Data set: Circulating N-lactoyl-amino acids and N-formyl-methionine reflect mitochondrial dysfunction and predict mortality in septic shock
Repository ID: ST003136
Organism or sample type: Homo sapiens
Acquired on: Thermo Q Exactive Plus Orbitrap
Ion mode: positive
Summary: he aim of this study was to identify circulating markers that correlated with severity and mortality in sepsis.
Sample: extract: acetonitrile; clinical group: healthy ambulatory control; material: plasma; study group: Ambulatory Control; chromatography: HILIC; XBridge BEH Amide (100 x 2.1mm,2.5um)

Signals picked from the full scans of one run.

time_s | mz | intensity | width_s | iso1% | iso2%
271 | 217.107 | 4.7e4 | 32 | - | -
271 | 117.102 | 4.6e4 | 11 | - | -
271 | 117.066 | 4.6e4 | 17 | - | -
271 | 171.076 | 4.1e4 | 7 | - | -
271 | 578.282 | 4.0e4 | 7 | - | -
271 | 137.071 | 3.9e4 | 17 | - | -
271 | 200.164 | 3.7e4 | 26 | - | -
272 | 260.053 | 6.8e5 | 7 | 9 | 6
272 | 132.066 | 6.8e5 | 6 | - | -
272 | 168.063 | 4.3e5 | 6 | - | -
272 | 576.134 | 3.6e5 | 5 | 33 | -
272 | 493.029 | 3.5e5 | 12 | - | -
272 | 204.044 | 3.3e5 | 6 | - | -
272 | 175.058 | 3.3e5 | 6 | - | -
272 | 182.081 | 2.6e5 | 6 | - | -
272 | 154.047 | 2.3e5 | 6 | - | -
272 | 147.022 | 2.1e5 | 6 | - | -
272 | 88.087 | 2.0e5 | 7 | - | -
272 | 166.053 | 1.3e5 | 5 | - | -
272 | 188.049 | 1.2e5 | 7 | - | -
272 | 371.148 | 1.1e5 | 5 | - | -
272 | 99.066 | 9.8e4 | 22 | - | -
272 | 90.055 | 8.5e4 | 8 | - | -
272 | 72.044 | 8.5e4 | 13 | - | -
272 | 303.078 | 8.4e4 | 7 | - | -
272 | 147.076 | 8.3e4 | 8 | - | -
272 | 219.135 | 7.1e4 | 11 | - | -
272 | 167.048 | 6.7e4 | 5 | - | -
272 | 121.040 | 6.5e4 | 5 | - | -
272 | 284.019 | 6.5e4 | 10 | - | -
272 | 321.078 | 6.5e4 | 6 | - | -
272 | 266.175 | 6.0e4 | 7 | - | -
272 | 170.092 | 5.9e4 | 18 | - | -
272 | 127.086 | 5.8e4 | 18 | - | -
272 | 183.076 | 4.4e4 | 11 | - | -
272 | 170.117 | 4.4e4 | 6 | - | -
274 | 131.106 | 6.3e5 | 7 | - | -
274 | 102.037 | 5.9e5 | 6 | - | -
274 | 85.028 | 5.8e5 | 6 | - | -
274 | 151.058 | 4.7e5 | 6 | - | -
274 | 87.026 | 4.5e5 | 6 | - | -
274 | 144.066 | 3.9e5 | 7 | - | -
274 | 200.128 | 3.9e5 | 6 | - | -
274 | 217.118 | 3.8e5 | 7 | 13 | -
274 | 366.095 | 3.0e5 | 7 | 20 | -
274 | 162.014 | 2.9e5 | 6 | - | -
274 | 189.123 | 2.7e5 | 6 | - | -
274 | 157.061 | 2.3e5 | 6 | - | -
274 | 113.082 | 2.3e5 | 7 | - | -
274 | 151.055 | 2.0e5 | 6 | - | -
274 | 146.027 | 1.8e5 | 6 | - | -
274 | 134.031 | 1.8e5 | 6 | - | -
274 | 85.051 | 1.7e5 | 6 | - | -
274 | 243.139 | 1.6e5 | 5 | - | -
274 | 159.065 | 1.4e5 | 5 | - | -
274 | 240.120 | 1.3e5 | 6 | - | -
274 | 163.053 | 1.2e5 | 12 | - | -
274 | 188.035 | 1.1e5 | 5 | - | -
274 | 239.100 | 9.0e4 | 7 | - | -
274 | 118.032 | 8.1e4 | 7 | - | -
274 | 220.151 | 8.1e4 | 6 | - | -
274 | 105.052 | 7.7e4 | 5 | - | -
274 | 74.023 | 7.6e4 | 6 | - | -
274 | 105.037 | 7.2e4 | 6 | - | -
274 | 302.196 | 7.0e4 | 10 | - | -
274 | 440.227 | 6.7e4 | 5 | - | -
274 | 446.061 | 5.8e4 | 6 | - | -
274 | 115.095 | 5.5e4 | 11 | - | -
274 | 501.198 | 5.3e4 | 7 | - | -
274 | 93.021 | 5.3e4 | 41 | - | -
274 | 112.076 | 4.6e4 | 28 | - | -
274 | 187.108 | 4.6e4 | 7 | - | -
274 | 88.022 | 4.2e4 | 10 | - | -
274 | 477.213 | 4.0e4 | 16 | - | -
275 | 194.022 | 9.4e5 | 8 | 6 | -
275 | 262.038 | 4.8e5 | 10 | 13 | -
275 | 228.117 | 4.1e5 | 5 | - | -
275 | 224.113 | 3.0e5 | 5 | - | -
275 | 178.089 | 2.6e5 | 5 | - | -
275 | 165.013 | 2.4e5 | 7 | - | -
275 | 161.063 | 2.3e5 | 5 | - | -
275 | 306.001 | 2.2e5 | 7 | - | -
275 | 262.068 | 1.5e5 | 5 | - | -
275 | 195.113 | 1.5e5 | 7 | - | -
275 | 433.070 | 1.4e5 | 6 | - | -
275 | 430.161 | 8.3e4 | 7 | - | -
275 | 105.000 | 8.2e4 | 5 | - | -
275 | 424.079 | 7.9e4 | 8 | - | -
275 | 514.147 | 7.6e4 | 7 | - | -
275 | 247.079 | 5.6e4 | 5 | - | -
275 | 101.060 | 4.5e4 | 6 | - | -
276 | 251.981 | 1.6e5 | 7 | - | -
276 | 365.055 | 8.9e4 | 5 | - | -
276 | 405.105 | 7.9e4 | 6 | - | -
276 | 199.001 | 5.3e4 | 44 | - | -
277 | 389.131 | 3.6e5 | 8 | 19 | -
277 | 356.141 | 2.5e5 | 14 | - | -
277 | 335.217 | 2.1e5 | 4 | - | -
277 | 104.072 | 9.7e4 | 7 | - | -
277 | 373.169 | 7.5e4 | 10 | - | -
277 | 104.143 | 7.4e4 | 6 | - | -
277 | 253.978 | 5.9e4 | 6 | - | -
277 | 395.152 | 5.7e4 | 12 | - | -
278 | 260.149 | 5.2e5 | 6 | - | -
278 | 367.150 | 4.4e5 | 7 | 18 | -
278 | 273.203 | 3.7e5 | 5 | - | -
278 | 80.948 | 3.4e5 | 11 | - | -
278 | 334.159 | 3.0e5 | 8 | - | -
278 | 271.163 | 2.1e5 | 5 | - | -
278 | 275.196 | 2.0e5 | 5 | - | -
278 | 196.985 | 1.2e5 | 7 | - | -
278 | 154.084 | 8.2e4 | 5 | - | -
278 | 81.053 | 5.6e4 | 58 | - | -
278 | 229.155 | 4.2e4 | 5 | - | -
280 | 249.181 | 9.0e5 | 5 | - | -
280 | 287.196 | 7.2e5 | 5 | - | -
280 | 273.121 | 3.8e5 | 5 | - | -
280 | 128.953 | 3.1e5 | 7 | - | -
280 | 372.103 | 2.2e5 | 5 | - | -
280 | 317.056 | 1.6e5 | 14 | - | -
280 | 82.945 | 1.5e5 | 10 | - | -
280 | 96.922 | 9.7e4 | 10 | - | -
280 | 136.062 | 7.3e4 | 80 | - | -
280 | 107.967 | 6.8e4 | 13 | - | -
280 | 110.060 | 4.9e4 | 30 | - | -
281 | 317.207 | 1.7e5 | 7 | - | -
282 | 201.984 | 3.1e5 | 6 | - | -
282 | 104.101 | 2.1e5 | 11 | - | -
282 | 190.155 | 7.8e4 | 6 | - | -
282 | 212.074 | 7.2e4 | 6 | - | -
282 | 187.126 | 3.7e4 | 10 | - | -
283 | 156.077 | 6.4e5 | 12 | - | -
283 | 449.005 | 1.5e5 | 8 | - | -
283 | 628.353 | 1.0e5 | 5 | - | -
283 | 490.989 | 1.0e5 | 5 | - | -
283 | 146.060 | 6.1e4 | 17 | - | -
283 | 166.107 | 5.2e4 | 5 | - | -
284 | 134.117 | 9.5e5 | 5 | - | -
284 | 178.086 | 8.2e5 | 7 | 10 | -
284 | 148.114 | 2.9e5 | 11 | - | -
284 | 104.096 | 2.4e5 | 8 | - | -
284 | 104.114 | 2.4e5 | 8 | - | -
284 | 177.134 | 1.9e5 | 8 | - | -
284 | 98.096 | 1.7e5 | 7 | - | -
284 | 104.073 | 1.7e5 | 9 | - | -
284 | 104.121 | 1.4e5 | 12 | - | -
284 | 274.165 | 7.4e4 | 8 | - | -
284 | 815.082 | 7.3e4 | 6 | - | -
284 | 260.053 | 5.9e4 | 12 | - | -
284 | 88.039 | 5.2e4 | 12 | - | -
284 | 261.922 | 4.5e4 | 8 | - | -
284 | 267.930 | 4.1e4 | 7 | - | -
284 | 654.026 | 4.0e4 | 6 | - | -
284 | 228.232 | 3.7e4 | 12 | - | -
286 | 118.065 | 7.9e5 | 5 | 11 | -
286 | 175.108 | 6.8e5 | 8 | 9 | -
286 | 105.104 | 6.2e5 | 11 | - | -
286 | 427.023 | 4.5e5 | 8 | - | -
286 | 636.086 | 1.8e5 | 6 | - | -
286 | 243.984 | 1.5e5 | 9 | - | -
286 | 126.066 | 1.4e5 | 5 | - | -
286 | 251.196 | 1.3e5 | 8 | - | -
286 | 220.037 | 1.1e5 | 7 | - | -
286 | 612.139 | 1.1e5 | 6 | - | -
286 | 110.071 | 1.0e5 | 20 | - | -
286 | 306.030 | 9.7e4 | 9 | - | -
286 | 334.222 | 7.3e4 | 6 | - | -
286 | 616.070 | 7.1e4 | 7 | - | -
286 | 206.028 | 6.0e4 | 6 | - | -
287 | 228.010 | 7.0e5 | 9 | - | -
287 | 433.031 | 5.6e5 | 9 | 15 | -
287 | 121.065 | 5.3e5 | 6 | - | -
287 | 183.078 | 5.1e5 | 6 | - | -
287 | 307.026 | 4.0e5 | 8 | - | -
287 | 799.109 | 3.4e5 | 6 | 34 | -
287 | 392.113 | 2.2e5 | 6 | - | -
287 | 137.060 | 2.1e5 | 7 | - | -
287 | 495.075 | 1.9e5 | 8 | - | -
287 | 116.107 | 1.7e5 | 12 | - | -
287 | 843.072 | 1.2e5 | 6 | - | -
287 | 258.108 | 1.1e5 | 7 | - | -
287 | 638.052 | 1.1e5 | 6 | - | -
287 | 164.070 | 9.6e4 | 6 | - | -
287 | 179.005 | 9.5e4 | 5 | - | -
287 | 77.038 | 9.3e4 | 5 | - | -
287 | 103.050 | 8.7e4 | 15 | - | -
287 | 206.081 | 8.5e4 | 6 | - | -
287 | 185.005 | 8.3e4 | 9 | - | -
287 | 363.154 | 8.3e4 | 5 | - | -
287 | 494.078 | 7.7e4 | 7 | - | -
287 | 323.000 | 7.3e4 | 13 | - | -
287 | 242.019 | 7.0e4 | 6 | - | -
287 | 634.120 | 6.3e4 | 6 | - | -
287 | 194.102 | 5.6e4 | 13 | - | -
287 | 263.073 | 5.2e4 | 6 | - | -
287 | 501.198 | 4.2e4 | 8 | - | -
287 | 429.101 | 4.1e4 | 6 | - | -
287 | 206.986 | 3.7e4 | 5 | - | -
288 | 241.079 | 4.8e5 | 7 | - | -
288 | 286.128 | 3.5e5 | 6 | 16 | -
288 | 107.049 | 2.9e5 | 7 | - | -
288 | 134.060 | 2.3e5 | 8 | - | -
288 | 103.054 | 2.1e5 | 7 | - | -
288 | 349.073 | 1.6e5 | 9 | - | -
288 | 550.193 | 1.2e5 | 6 | - | -
288 | 109.065 | 1.1e5 | 7 | - | -
288 | 94.065 | 9.6e4 | 11 | - | -
288 | 348.068 | 9.5e4 | 8 | - | -
288 | 408.087 | 8.7e4 | 5 | - | -
288 | 281.030 | 7.8e4 | 6 | - | -
288 | 135.121 | 7.5e4 | 8 | - | -
289 | 122.081 | 8.8e5 | 14 | - | -
289 | 390.105 | 5.0e5 | 7 | - | -
289 | 245.948 | 3.1e5 | 6 | - | -
289 | 246.095 | 2.9e5 | 6 | - | -
289 | 408.073 | 2.1e5 | 9 | - | -
289 | 219.098 | 1.8e5 | 7 | - | -
289 | 413.083 | 1.6e5 | 6 | - | -
289 | 144.009 | 1.2e5 | 6 | - | -
289 | 221.076 | 1.0e5 | 6 | - | -
289 | 242.113 | 1.0e5 | 5 | - | -
289 | 223.966 | 9.9e4 | 11 | - | -
289 | 257.053 | 9.3e4 | 7 | - | -
289 | 383.057 | 8.9e4 | 4 | - | -
289 | 216.027 | 7.6e4 | 7 | - | -
289 | 190.025 | 7.2e4 | 5 | - | -
289 | 181.046 | 6.5e4 | 6 | - | -
289 | 613.094 | 6.2e4 | 8 | - | -
289 | 245.124 | 6.1e4 | 8 | - | -
289 | 148.039 | 6.0e4 | 11 | - | -
289 | 260.161 | 4.0e4 | 8 | - | -
290 | 196.023 | 6.5e5 | 8 | - | -
290 | 407.075 | 5.3e5 | 7 | - | -
290 | 196.108 | 5.1e5 | 7 | - | -
290 | 201.984 | 2.2e5 | 8 | - | -
290 | 160.037 | 2.0e5 | 6 | - | -
290 | 406.079 | 1.5e5 | 7 | - | -
290 | 169.058 | 1.4e5 | 6 | - | -
290 | 205.057 | 7.7e4 | 9 | - | -
290 | 579.151 | 6.6e4 | 6 | - | -
290 | 212.114 | 6.5e4 | 5 | - | -
290 | 198.021 | 6.3e4 | 7 | - | -
290 | 279.084 | 6.3e4 | 13 | - | -
292 | 80.049 | 6.2e5 | 20 | - | -
292 | 136.043 | 3.9e5 | 8 | - | -
292 | 307.095 | 2.5e5 | 6 | - | -
292 | 441.997 | 2.3e5 | 4 | - | -
292 | 162.050 | 2.1e5 | 9 | - | -
292 | 475.063 | 2.0e5 | 5 | - | -
292 | 98.035 | 1.8e5 | 11 | - | -
292 | 159.113 | 1.6e5 | 13 | - | -
292 | 147.076 | 1.5e5 | 15 | - | -
292 | 96.081 | 1.3e5 | 7 | - | -
292 | 350.049 | 1.3e5 | 5 | - | -
292 | 172.072 | 4.0e4 | 9 | - | -
292 | 408.179 | 3.9e4 | 8 | - | -
292 | 221.025 | 3.6e4 | 7 | - | -
293 | 74.024 | 4.9e5 | 7 | - | -
293 | 273.018 | 3.9e5 | 9 | - | -
293 | 218.150 | 3.5e5 | 6 | - | -
293 | 545.029 | 3.3e5 | 11 | - | -
293 | 73.078 | 2.6e5 | 7 | - | -
293 | 157.097 | 1.8e5 | 7 | - | -
293 | 155.081 | 1.4e5 | 6 | - | -
293 | 110.060 | 1.4e5 | 8 | - | -
293 | 557.125 | 1.1e5 | 9 | - | -
293 | 315.127 | 1.0e5 | 5 | - | -
293 | 211.144 | 7.6e4 | 6 | - | -
293 | 222.079 | 5.4e4 | 5 | - | -
293 | 159.064 | 4.0e4 | 8 | - | -
293 | 787.603 | 3.8e4 | 5 | - | -
294 | 228.098 | 4.4e5 | 6 | - | -
294 | 648.062 | 3.9e5 | 6 | 24 | -
294 | 795.058 | 3.6e5 | 7 | 25 | -
294 | 286.092 | 2.5e5 | 6 | - | -
294 | 585.555 | 2.3e5 | 5 | - | -
294 | 116.093 | 1.8e5 | 7 | - | -
294 | 596.546 | 1.4e5 | 6 | - | -
294 | 115.061 | 1.4e5 | 12 | - | -
294 | 534.038 | 1.3e5 | 6 | - | -
294 | 659.053 | 1.3e5 | 6 | - | -
294 | 782.568 | 1.2e5 | 7 | 43 | -
294 | 460.540 | 8.7e4 | 6 | - | -
294 | 337.142 | 7.7e4 | 8 | - | -
294 | 170.092 | 6.7e4 | 5 | - | -
294 | 138.066 | 3.6e4 | 7 | - | -
295 | 118.092 | 9.7e5 | 7 | 6 | 104
295 | 108.011 | 7.2e5 | 7 | - | -
295 | 493.130 | 6.5e5 | 6 | 22 | -
295 | 104.082 | 6.1e5 | 7 | - | -
295 | 127.021 | 4.0e5 | 7 | - | -
295 | 85.028 | 3.8e5 | 5 | - | -
295 | 618.144 | 3.7e5 | 6 | - | -
295 | 376.051 | 2.5e5 | 6 | - | -
295 | 118.043 | 2.5e5 | 5 | - | -
295 | 501.065 | 2.4e5 | 6 | - | -
295 | 218.092 | 2.3e5 | 7 | - | -
295 | 143.048 | 2.1e5 | 7 | - | -
295 | 127.019 | 1.8e5 | 7 | - | -
295 | 594.277 | 1.8e5 | 7 | - | -
295 | 128.107 | 1.5e5 | 11 | - | -
295 | 120.102 | 1.3e5 | 9 | - | -
295 | 99.066 | 1.1e5 | 9 | - | -
295 | 253.032 | 1.0e5 | 5 | - | -
295 | 721.560 | 9.6e4 | 5 | - | -
295 | 732.551 | 7.0e4 | 8 | - | -
295 | 146.980 | 3.6e4 | 7 | - | -
296 | 145.133 | 7.6e5 | 6 | - | -
296 | 167.048 | 5.5e5 | 6 | - | -
296 | 254.161 | 2.8e5 | 7 | - | -
296 | 184.090 | 2.4e5 | 8 | - | -
296 | 74.096 | 2.2e5 | 11 | - | -
296 | 397.079 | 2.0e5 | 6 | - | -
296 | 670.044 | 1.9e5 | 7 | 31 | -
296 | 400.028 | 1.3e5 | 6 | - | -
296 | 276.144 | 1.1e5 | 5 | - | -
296 | 539.021 | 9.9e4 | 6 | - | -
296 | 471.531 | 6.2e4 | 6 | - | -
296 | 112.051 | 4.3e4 | 9 | - | -
297 | 322.156 | 9.1e5 | 9 | - | -
297 | 420.015 | 5.9e5 | 5 | - | -
297 | 332.110 | 5.8e5 | 7 | 16 | -
297 | 381.105 | 3.8e5 | 11 | - | -
297 | 295.000 | 2.6e5 | 7 | - | -
297 | 163.978 | 1.9e5 | 13 | - | -
297 | 180.102 | 1.9e5 | 6 | - | -
297 | 170.042 | 1.5e5 | 6 | - | -
297 | 104.074 | 1.3e5 | 7 | - | -
297 | 244.111 | 1.2e5 | 5 | - | -
297 | 85.040 | 8.8e4 | 14 | - | -
297 | 189.031 | 7.8e4 | 12 | - | -
297 | 100.039 | 6.1e4 | 6 | - | -
299 | 100.112 | 3.5e5 | 8 | - | -
299 | 441.997 | 3.2e5 | 5 | - | -
299 | 242.079 | 2.2e5 | 6 | - | -
299 | 338.130 | 1.5e5 | 7 | - | -
300 | 316.982 | 3.9e5 | 8 | - | -
300 | 188.176 | 3.2e5 | 20 | - | -
300 | 100.076 | 3.1e5 | 31 | - | -
300 | 185.960 | 3.0e5 | 7 | - | -
300 | 463.979 | 2.4e5 | 5 | - | -
300 | 208.140 | 1.7e5 | 7 | - | -
301 | 167.031 | 7.6e5 | 6 | - | -
301 | 252.115 | 6.4e5 | 5 | - | -
301 | 168.063 | 4.3e5 | 4 | - | -
301 | 262.069 | 2.5e5 | 5 | - | -
301 | 254.111 | 1.5e5 | 8 | - | -
301 | 152.068 | 1.4e5 | 5 | - | -
301 | 184.058 | 1.3e5 | 5 | - | -
301 | 400.146 | 9.1e4 | 5 | - | -
302 | 116.029 | 8.7e5 | 7 | - | -
302 | 233.063 | 8.7e5 | 6 | - | -
302 | 307.064 | 8.6e5 | 6 | - | -
302 | 195.074 | 8.4e5 | 5 | - | -
302 | 204.030 | 6.7e5 | 5 | - | -
302 | 184.094 | 5.4e5 | 3 | - | -
302 | 231.134 | 3.8e5 | 6 | - | -
302 | 333.030 | 3.8e5 | 3 | - | -
302 | 200.035 | 3.8e5 | 3 | - | -
302 | 157.097 | 3.8e5 | 13 | - | -
302 | 408.073 | 3.0e5 | 8 | - | -
302 | 359.124 | 2.6e5 | 16 | - | -
302 | 304.150 | 2.4e5 | 5 | - | -
302 | 359.135 | 1.7e5 | 8 | - | -
302 | 95.060 | 1.6e5 | 6 | - | -
302 | 169.058 | 1.4e5 | 12 | - | -
302 | 167.074 | 1.3e5 | 8 | - | -
302 | 323.039 | 1.2e5 | 6 | - | -
303 | 175.108 | 8.7e5 | 8 | - | -
303 | 199.069 | 8.5e5 | 5 | - | -
303 | 134.092 | 5.3e5 | 6 | - | -
303 | 219.047 | 3.1e5 | 6 | - | -
303 | 189.087 | 3.1e5 | 7 | - | -
303 | 215.139 | 3.0e5 | 22 | - | -
303 | 230.133 | 2.9e5 | 9 | - | -
303 | 158.092 | 2.7e5 | 6 | - | -
303 | 150.000 | 1.9e5 | 7 | - | -
303 | 82.065 | 8.6e4 | 7 | - | -
304 | 131.081 | 4.8e5 | 6 | - | -
304 | 98.060 | 3.3e5 | 9 | - | -
304 | 541.082 | 1.5e5 | 6 | - | -
304 | 245.063 | 1.3e5 | 3 | - | -
304 | 430.161 | 1.3e5 | 10 | - | -
304 | 288.084 | 1.2e5 | 5 | - | -
306 | 221.063 | 9.4e5 | 8 | 5 | -
306 | 397.121 | 8.8e5 | 15 | - | -
306 | 124.043 | 6.5e5 | 6 | - | -
306 | 389.136 | 6.4e5 | 15 | - | -
306 | 178.053 | 6.0e5 | 6 | - | -
306 | 648.334 | 4.8e5 | 6 | 31 | -
306 | 91.054 | 3.0e5 | 15 | - | -
306 | 108.048 | 2.8e5 | 5 | - | -
306 | 176.128 | 2.6e5 | 7 | - | -
306 | 102.055 | 2.5e5 | 20 | - | -
306 | 396.126 | 2.5e5 | 12 | - | -
306 | 74.024 | 2.1e5 | 8 | - | -
306 | 95.049 | 2.0e5 | 13 | - | -
306 | 153.040 | 1.9e5 | 9 | - | -
306 | 113.060 | 1.6e5 | 10 | - | -
306 | 230.113 | 1.5e5 | 5 | - | -
